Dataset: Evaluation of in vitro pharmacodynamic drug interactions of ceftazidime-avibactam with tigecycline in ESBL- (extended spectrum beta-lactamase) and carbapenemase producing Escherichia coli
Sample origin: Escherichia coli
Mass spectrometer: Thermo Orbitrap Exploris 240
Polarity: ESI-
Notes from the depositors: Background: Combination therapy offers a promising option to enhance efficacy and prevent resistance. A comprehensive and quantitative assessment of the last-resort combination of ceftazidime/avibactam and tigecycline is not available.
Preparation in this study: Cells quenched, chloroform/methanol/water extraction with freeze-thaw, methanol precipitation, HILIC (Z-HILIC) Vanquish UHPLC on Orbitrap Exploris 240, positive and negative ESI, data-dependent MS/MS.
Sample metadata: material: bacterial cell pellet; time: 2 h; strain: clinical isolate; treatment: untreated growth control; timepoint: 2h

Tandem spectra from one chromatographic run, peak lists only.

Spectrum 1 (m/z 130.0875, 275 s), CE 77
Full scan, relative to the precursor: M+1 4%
130.0877, 999; 130.0405, 36

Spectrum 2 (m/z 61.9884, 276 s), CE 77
61.9884, 999; 45.9935, 71

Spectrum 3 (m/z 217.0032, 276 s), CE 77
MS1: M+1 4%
174.9925, 305; 163.1380, 139; 139.6947, 114; 115.6022, 100; 59.0139, 999; 52.6172, 132; 50.6638, 107

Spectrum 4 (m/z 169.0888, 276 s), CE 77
169.0890, 638; 152.0628, 999; 122.9167, 531; 43.9682, 415

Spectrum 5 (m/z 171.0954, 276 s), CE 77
154.0699, 999; 72.0095, 341; 54.9733, 251

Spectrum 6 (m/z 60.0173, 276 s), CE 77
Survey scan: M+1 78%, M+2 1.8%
60.0173, 999

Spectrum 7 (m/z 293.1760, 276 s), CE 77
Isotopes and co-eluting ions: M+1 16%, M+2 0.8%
293.1793, 43; 281.3071, 36; 236.1053, 600; 222.0461, 34; 221.1549, 999; 220.1473, 582; 192.1161, 91; 183.9966, 34; 148.0536, 37; 110.0978, 34; 96.9604, 45; 71.0140, 48

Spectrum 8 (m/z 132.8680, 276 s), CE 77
132.8681, 999; 118.0536, 19; 106.9416, 17; 66.9193, 16

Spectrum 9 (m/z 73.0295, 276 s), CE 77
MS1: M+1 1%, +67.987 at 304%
73.0296, 999

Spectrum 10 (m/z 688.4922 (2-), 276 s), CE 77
688.4869, 52; 281.2482, 70; 255.2334, 389; 253.2173, 999; 253.1923, 22; 185.1983, 39; 150.5355, 46

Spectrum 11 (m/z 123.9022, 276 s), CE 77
123.9024, 999; 113.7174, 67; 90.0768, 82; 71.8058, 86; 56.7787, 74; 56.1171, 74; 48.0599, 74

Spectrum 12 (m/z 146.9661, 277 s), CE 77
61.9884, 999; 45.9936, 26

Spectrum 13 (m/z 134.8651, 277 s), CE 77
134.8656, 999; 110.1255, 15; 99.9260, 23

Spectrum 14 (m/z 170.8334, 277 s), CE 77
170.8333, 999; 154.0686, 879; 79.1777, 375; 50.8578, 359; 50.4085, 316

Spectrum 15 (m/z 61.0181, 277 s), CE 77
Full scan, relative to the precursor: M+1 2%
61.0182, 999

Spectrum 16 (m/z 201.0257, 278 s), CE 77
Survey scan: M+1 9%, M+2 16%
157.0348, 55; 135.7195, 39; 133.2806, 47; 98.6816, 42; 94.6580, 45; 59.0139, 999; 54.5429, 43; 48.9309, 47

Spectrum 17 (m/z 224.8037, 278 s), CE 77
224.8038, 999; 158.5352, 187; 126.9056, 722; 115.5371, 166; 68.2864, 198

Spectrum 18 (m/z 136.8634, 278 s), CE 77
136.8630, 999; 90.0959, 88

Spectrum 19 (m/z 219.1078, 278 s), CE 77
186.7440, 112; 137.1048, 999; 99.6203, 106; 65.1580, 109

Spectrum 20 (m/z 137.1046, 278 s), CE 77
137.1047, 999; 119.9994, 7; 90.0959, 12; 82.9191, 7

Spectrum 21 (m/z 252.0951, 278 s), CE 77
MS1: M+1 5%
170.0921, 999; 153.0655, 584; 122.2819, 158; 92.1106, 165; 76.3134, 177; 61.2448, 157

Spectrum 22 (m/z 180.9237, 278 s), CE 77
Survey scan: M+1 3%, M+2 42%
170.9062, 142; 112.9228, 172; 92.9775, 206; 83.0254, 999

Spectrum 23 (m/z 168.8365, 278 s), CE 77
168.8362, 999; 152.0622, 545; 117.3636, 452; 51.7743, 417; 49.3698, 411; 47.4139, 433; 46.1481, 429

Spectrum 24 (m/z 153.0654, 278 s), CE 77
100.3176, 999; 41.2686, 815

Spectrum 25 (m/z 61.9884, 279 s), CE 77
61.9885, 999; 45.9935, 69

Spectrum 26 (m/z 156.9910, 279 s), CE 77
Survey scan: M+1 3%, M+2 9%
99.0441, 76; 59.0139, 999

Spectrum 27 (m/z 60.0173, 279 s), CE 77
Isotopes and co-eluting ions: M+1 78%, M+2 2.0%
60.0173, 999; 59.0140, 6

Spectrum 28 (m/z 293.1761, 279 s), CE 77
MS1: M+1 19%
293.1773, 35; 274.8813, 40; 236.1057, 623; 221.1548, 999; 220.1471, 572; 192.1161, 51; 104.9714, 37; 73.0709, 38; 71.0143, 48

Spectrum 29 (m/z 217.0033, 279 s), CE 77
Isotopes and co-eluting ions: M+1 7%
217.0036, 125; 174.9926, 281; 169.8694, 78; 59.0139, 999; 51.0493, 70

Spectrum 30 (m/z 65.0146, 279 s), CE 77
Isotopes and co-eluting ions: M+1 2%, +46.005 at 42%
65.0146, 999; 57.6158, 39

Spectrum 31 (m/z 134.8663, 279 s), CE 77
134.8656, 999; 99.9259, 29; 40.9969, 20; 40.9903, 18

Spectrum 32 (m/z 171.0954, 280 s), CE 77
154.0696, 999

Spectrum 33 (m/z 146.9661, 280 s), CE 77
61.9885, 999; 45.9935, 26

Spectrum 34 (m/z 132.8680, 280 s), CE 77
132.8681, 999; 76.0168, 18; 61.9135, 20; 52.9456, 17

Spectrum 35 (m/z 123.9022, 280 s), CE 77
123.9023, 999; 98.5287, 81; 68.4842, 79; 57.2759, 93

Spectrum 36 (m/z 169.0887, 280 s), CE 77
169.0882, 719; 152.0634, 999; 147.4648, 615

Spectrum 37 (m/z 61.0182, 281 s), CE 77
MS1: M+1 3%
61.0181, 999

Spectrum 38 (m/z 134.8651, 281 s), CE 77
134.8656, 999; 99.9258, 26

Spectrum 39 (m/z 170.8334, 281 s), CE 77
170.8342, 999; 154.0697, 520; 126.8444, 228

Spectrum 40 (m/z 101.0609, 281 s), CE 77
101.0608, 999; 93.3781, 131

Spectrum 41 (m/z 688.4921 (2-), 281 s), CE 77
255.2330, 314; 253.2480, 73; 253.2170, 999; 189.3129, 45; 162.2109, 43; 154.1948, 40; 149.3973, 48

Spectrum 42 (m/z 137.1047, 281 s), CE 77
137.1048, 999; 94.9802, 7; 90.0956, 8

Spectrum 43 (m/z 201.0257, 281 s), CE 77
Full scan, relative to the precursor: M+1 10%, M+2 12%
187.8034, 42; 157.0348, 38; 149.4491, 39; 91.2458, 37; 59.0139, 999; 51.7419, 39

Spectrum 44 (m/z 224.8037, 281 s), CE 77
224.8035, 999; 202.8179, 137; 175.5850, 153; 126.9047, 736

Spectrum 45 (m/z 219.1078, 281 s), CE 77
215.5615, 115; 137.1046, 999; 112.4777, 104; 62.6910, 114; 56.3185, 117

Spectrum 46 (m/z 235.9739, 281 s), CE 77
151.7891, 194; 139.4062, 184; 59.0139, 999

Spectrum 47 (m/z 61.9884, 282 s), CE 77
61.9885, 999; 45.9935, 61

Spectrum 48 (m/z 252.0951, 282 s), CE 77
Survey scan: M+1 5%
213.9534, 127; 170.0922, 999; 154.8593, 118; 153.0657, 484; 90.9181, 111; 79.0825, 101

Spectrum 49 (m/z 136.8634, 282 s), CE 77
136.8630, 999; 90.0961, 54; 73.9876, 47

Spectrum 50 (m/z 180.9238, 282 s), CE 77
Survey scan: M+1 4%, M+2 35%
96.4990, 152; 83.0250, 999; 69.0005, 157; 62.0131, 150; 57.4184, 151; 46.4124, 158; 45.7841, 139

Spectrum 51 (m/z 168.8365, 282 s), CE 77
168.8368, 999; 152.0630, 427; 142.9438, 404; 109.1101, 388; 82.0101, 421; 77.0113, 379; 76.9639, 433; 40.9358, 406

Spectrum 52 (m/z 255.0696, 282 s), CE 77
174.1813, 110; 149.0356, 102; 61.9884, 999

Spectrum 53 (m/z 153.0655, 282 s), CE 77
147.6792, 978; 109.0757, 888; 106.6283, 868; 65.5076, 999; 43.8823, 943

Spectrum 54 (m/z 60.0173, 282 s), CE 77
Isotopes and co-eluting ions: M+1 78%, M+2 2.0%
60.0173, 999

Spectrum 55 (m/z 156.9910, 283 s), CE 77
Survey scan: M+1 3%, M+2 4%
90.0956, 82; 66.9327, 81; 59.0139, 999

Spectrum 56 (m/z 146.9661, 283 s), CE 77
61.9885, 999; 45.9935, 32

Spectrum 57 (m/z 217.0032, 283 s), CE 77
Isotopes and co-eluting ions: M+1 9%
217.0054, 73; 174.9928, 256; 77.9509, 49; 75.0882, 47; 59.0139, 999

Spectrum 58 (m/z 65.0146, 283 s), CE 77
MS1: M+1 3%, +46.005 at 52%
65.0146, 999; 60.7667, 46

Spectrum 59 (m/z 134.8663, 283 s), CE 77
134.8656, 999; 99.9257, 18; 66.0673, 16

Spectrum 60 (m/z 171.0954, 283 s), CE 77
154.0690, 999; 47.9457, 368; 41.9457, 382
